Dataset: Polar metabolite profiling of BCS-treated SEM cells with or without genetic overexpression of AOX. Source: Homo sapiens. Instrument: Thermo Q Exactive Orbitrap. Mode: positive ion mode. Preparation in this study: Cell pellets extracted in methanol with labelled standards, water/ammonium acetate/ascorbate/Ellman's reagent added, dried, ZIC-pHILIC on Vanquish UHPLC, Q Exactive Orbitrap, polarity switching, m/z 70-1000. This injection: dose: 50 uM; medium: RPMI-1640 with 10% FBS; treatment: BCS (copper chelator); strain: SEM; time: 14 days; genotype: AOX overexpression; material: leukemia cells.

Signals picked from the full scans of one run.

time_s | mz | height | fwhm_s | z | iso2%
500 | 220.081 | 9.6e4 | 26 | - | -
500 | 216.086 | 8.9e4 | 33 | - | -
500 | 231.144 | 7.7e4 | 11 | - | -
500 | 228.122 | 5.5e4 | 23 | - | -
501 | 406.129 | 2.4e5 | 11 | - | -
501 | 399.085 | 1.3e5 | 18 | - | -
501 | 174.076 | 1.1e5 | 15 | - | -
501 | 415.026 | 1.1e5 | 12 | - | -
501 | 189.984 | 1.0e5 | 14 | - | -
501 | 304.064 | 9.8e4 | 11 | - | -
501 | 147.076 | 8.9e4 | 33 | - | -
501 | 244.117 | 5.7e4 | 17 | - | -
501 | 415.078 | 5.3e4 | 17 | - | -
503 | 409.075 | 1.9e5 | 9 | - | -
503 | 301.076 | 9.4e4 | 17 | - | -
503 | 120.055 | 8.3e4 | 24 | - | -
503 | 414.043 | 8.2e4 | 8 | - | -
503 | 362.064 | 6.5e4 | 8 | - | -
503 | 313.174 | 5.0e4 | 23 | - | -
503 | 171.076 | 4.8e4 | 23 | - | -
504 | 259.092 | 2.1e5 | 18 | - | -
506 | 319.075 | 4.2e5 | 11 | 1 | -
506 | 236.013 | 2.3e5 | 27 | - | -
506 | 134.081 | 1.7e5 | 15 | - | -
506 | 168.123 | 6.4e4 | 30 | - | -
506 | 405.060 | 5.5e4 | 6 | - | -
507 | 432.053 | 8.1e4 | 35 | - | -
507 | 236.149 | 7.4e4 | 17 | - | -
507 | 174.087 | 5.3e4 | 11 | - | -
507 | 319.123 | 4.8e4 | 8 | - | -
507 | 158.117 | 4.2e4 | 21 | - | -
507 | 233.112 | 4.1e4 | 20 | - | -
507 | 229.042 | 3.8e4 | 14 | - | -
509 | 192.086 | 1.8e5 | 12 | - | -
509 | 302.097 | 1.6e5 | 15 | - | -
509 | 146.081 | 1.3e5 | 17 | - | -
509 | 361.206 | 6.4e4 | 11 | - | -
509 | 236.112 | 5.3e4 | 12 | - | -
509 | 431.381 | 4.4e4 | 29 | - | -
510 | 277.102 | 2.2e5 | 18 | - | -
510 | 322.105 | 1.3e5 | 11 | - | -
510 | 185.963 | 1.3e5 | 15 | - | -
510 | 230.113 | 7.9e4 | 23 | - | -
510 | 472.237 | 6.1e4 | 17 | - | -
510 | 581.990 | 5.0e4 | 15 | - | -
510 | 261.120 | 4.7e4 | 14 | - | -
512 | 247.092 | 5.0e5 | 11 | - | -
512 | 666.128 | 3.0e5 | 11 | 1 | -
512 | 123.988 | 2.3e5 | 14 | - | -
512 | 314.083 | 2.3e5 | 11 | - | -
512 | 166.090 | 1.3e5 | 21 | - | -
512 | 265.102 | 1.3e5 | 11 | - | -
512 | 164.067 | 1.1e5 | 32 | - | -
512 | 321.091 | 1.1e5 | 18 | - | -
512 | 213.087 | 9.3e4 | 15 | - | -
512 | 415.007 | 8.4e4 | 21 | - | -
512 | 263.086 | 7.9e4 | 17 | - | -
512 | 291.068 | 6.7e4 | 15 | - | -
512 | 229.081 | 6.0e4 | 14 | - | -
512 | 221.113 | 5.9e4 | 12 | - | -
512 | 146.117 | 5.4e4 | 29 | - | -
512 | 161.092 | 4.8e4 | 14 | - | -
512 | 188.128 | 4.5e4 | 24 | - | -
512 | 143.081 | 4.0e4 | 17 | - | -
513 | 231.097 | 5.6e5 | 14 | 1 | -
513 | 247.139 | 3.9e5 | 12 | 1 | -
513 | 201.087 | 1.0e5 | 14 | - | -
513 | 143.995 | 7.4e4 | 11 | - | -
513 | 347.056 | 5.0e4 | 18 | - | -
513 | 330.057 | 4.4e4 | 8 | - | -
513 | 688.106 | 4.4e4 | 8 | - | -
513 | 213.048 | 3.9e4 | 8 | - | -
513 | 565.995 | 3.9e4 | 8 | - | -
515 | 219.097 | 3.5e5 | 14 | - | -
515 | 563.107 | 1.1e5 | 11 | - | -
515 | 178.071 | 1.0e5 | 12 | - | -
515 | 346.122 | 6.3e4 | 8 | - | -
516 | 205.118 | 1.5e5 | 11 | - | -
516 | 187.107 | 9.3e4 | 11 | - | -
516 | 176.139 | 6.4e4 | 21 | - | -
516 | 120.060 | 5.6e4 | 6 | - | -
516 | 167.045 | 4.2e4 | 9 | - | -
518 | 344.107 | 1.5e5 | 11 | - | -
518 | 311.107 | 1.5e5 | 12 | - | -
518 | 191.102 | 1.5e5 | 11 | - | -
518 | 185.055 | 1.5e5 | 12 | - | -
518 | 225.048 | 1.2e5 | 9 | - | -
518 | 319.062 | 1.1e5 | 18 | - | -
518 | 327.101 | 1.1e5 | 9 | - | -
518 | 329.117 | 4.8e4 | 6 | - | -
518 | 293.084 | 4.8e4 | 8 | - | -
518 | 358.195 | 4.4e4 | 6 | - | -
518 | 189.123 | 3.8e4 | 18 | - | -
519 | 332.093 | 1.8e5 | 14 | - | -
519 | 124.072 | 1.6e5 | 11 | - | -
519 | 316.117 | 5.6e4 | 8 | - | -
519 | 348.067 | 5.1e4 | 8 | - | -
519 | 332.112 | 4.8e4 | 6 | - | -
519 | 236.998 | 4.8e4 | 29 | - | -
519 | 156.101 | 4.7e4 | 32 | - | -
519 | 157.133 | 4.0e4 | 15 | - | -
521 | 310.112 | 2.9e5 | 15 | - | -
521 | 274.091 | 1.5e5 | 20 | - | -
521 | 292.102 | 1.4e5 | 14 | - | -
521 | 174.997 | 6.3e4 | 30 | - | -
521 | 581.007 | 6.0e4 | 11 | - | -
521 | 274.273 | 4.9e4 | 35 | - | -
521 | 252.143 | 4.5e4 | 18 | - | -
521 | 198.042 | 4.3e4 | 6 | - | -
521 | 121.062 | 3.9e4 | 6 | - | -
521 | 144.102 | 3.8e4 | 21 | - | -
522 | 196.073 | 1.7e5 | 24 | - | -
522 | 196.063 | 1.7e5 | 9 | - | -
522 | 255.008 | 7.8e4 | 24 | - | -
522 | 293.010 | 7.2e4 | 13 | - | -
522 | 240.107 | 6.5e4 | 26 | - | -
522 | 162.997 | 4.9e4 | 21 | - | -
522 | 370.985 | 4.4e4 | 6 | - | -
524 | 343.151 | 1.0e5 | 13 | - | -
524 | 211.018 | 8.0e4 | 12 | - | -
524 | 190.049 | 5.5e4 | 32 | - | -
524 | 169.122 | 4.2e4 | 14 | - | -
524 | 179.063 | 4.0e4 | 20 | - | -
524 | 235.169 | 4.0e4 | 15 | - | -
524 | 308.278 | 4.0e4 | 12 | - | -
524 | 186.112 | 3.8e4 | 21 | - | -
525 | 164.091 | 5.8e5 | 19 | - | -
525 | 157.073 | 1.7e5 | 18 | - | -
525 | 187.069 | 1.2e5 | 9 | - | -
525 | 582.986 | 8.6e4 | 7 | - | -
525 | 328.112 | 8.2e4 | 9 | - | -
525 | 178.058 | 7.2e4 | 9 | - | -
525 | 461.357 | 6.9e4 | 36 | - | -
525 | 256.175 | 6.4e4 | 32 | - | -
525 | 95.060 | 5.9e4 | 21 | - | -
525 | 237.195 | 4.9e4 | 21 | - | -
525 | 139.111 | 4.1e4 | 14 | - | -
525 | 184.112 | 3.9e4 | 29 | - | -
527 | 88.112 | 1.4e5 | 17 | - | -
527 | 190.199 | 1.3e5 | 55 | - | -
527 | 117.076 | 1.1e5 | 12 | - | -
527 | 401.212 | 1.1e5 | 20 | - | -
527 | 210.042 | 7.7e4 | 9 | - | -
527 | 117.082 | 5.7e4 | 12 | - | -
527 | 79.021 | 5.0e4 | 30 | - | -
527 | 323.106 | 4.6e4 | 7 | - | -
527 | 166.086 | 4.5e4 | 9 | - | -
527 | 611.178 | 4.3e4 | 7 | - | -
527 | 445.381 | 4.1e4 | 23 | - | -
528 | 114.055 | 5.4e5 | 15 | - | -
528 | 123.040 | 1.8e5 | 33 | - | -
528 | 121.086 | 7.0e4 | 16 | - | -
528 | 455.139 | 5.7e4 | 7 | - | -
528 | 81.044 | 5.3e4 | 27 | - | -
528 | 376.173 | 5.0e4 | 10 | - | -
528 | 544.173 | 4.8e4 | 9 | - | -
528 | 376.075 | 4.6e4 | 9 | - | -
528 | 178.035 | 3.8e4 | 10 | - | -
528 | 87.091 | 3.8e4 | 27 | - | -
530 | 176.091 | 3.2e5 | 13 | - | -
530 | 371.040 | 1.6e5 | 12 | - | -
530 | 358.070 | 1.6e5 | 10 | - | -
530 | 366.130 | 9.4e4 | 12 | - | -
530 | 293.195 | 5.3e4 | 35 | - | -
530 | 370.195 | 5.3e4 | 9 | - | -
530 | 212.212 | 5.0e4 | 7 | - | -
530 | 111.074 | 4.8e4 | 10 | - | -
530 | 196.126 | 4.7e4 | 29 | - | -
530 | 130.105 | 3.9e4 | 10 | - | -
531 | 133.073 | 3.2e5 | 9 | - | -
531 | 375.196 | 1.6e5 | 15 | - | -
531 | 120.044 | 9.4e4 | 9 | - | -
531 | 116.107 | 6.5e4 | 32 | - | -
531 | 392.061 | 5.8e4 | 21 | - | -
531 | 97.991 | 5.4e4 | 29 | - | -
531 | 118.082 | 4.7e4 | 13 | - | -
531 | 123.116 | 4.4e4 | 9 | - | -
531 | 421.320 | 4.3e4 | 7 | - | -
533 | 280.091 | 5.9e5 | 7 | 1 | -
533 | 135.095 | 2.2e5 | 13 | - | -
533 | 362.082 | 1.9e5 | 7 | - | -
533 | 284.105 | 1.8e5 | 4 | - | -
533 | 427.097 | 1.4e5 | 19 | - | -
533 | 205.085 | 1.3e5 | 119 | - | -
533 | 114.066 | 9.5e4 | 7 | - | -
533 | 117.091 | 8.8e4 | 7 | - | -
533 | 87.104 | 7.5e4 | 24 | - | -
533 | 107.070 | 4.5e4 | 12 | - | -
533 | 304.247 | 4.5e4 | 35 | - | -
534 | 251.123 | 6.1e5 | 12 | - | -
534 | 175.072 | 3.4e5 | 9 | - | -
534 | 294.108 | 3.2e5 | 9 | - | -
534 | 257.999 | 1.6e5 | 13 | - | -
534 | 409.087 | 1.4e5 | 19 | - | -
534 | 86.096 | 1.3e5 | 7 | - | -
534 | 332.146 | 1.1e5 | 15 | - | -
534 | 393.288 | 7.9e4 | 18 | - | -
534 | 152.128 | 6.4e4 | 35 | - | -
534 | 229.117 | 5.8e4 | 33 | - | -
536 | 128.143 | 3.6e5 | 101 | - | -
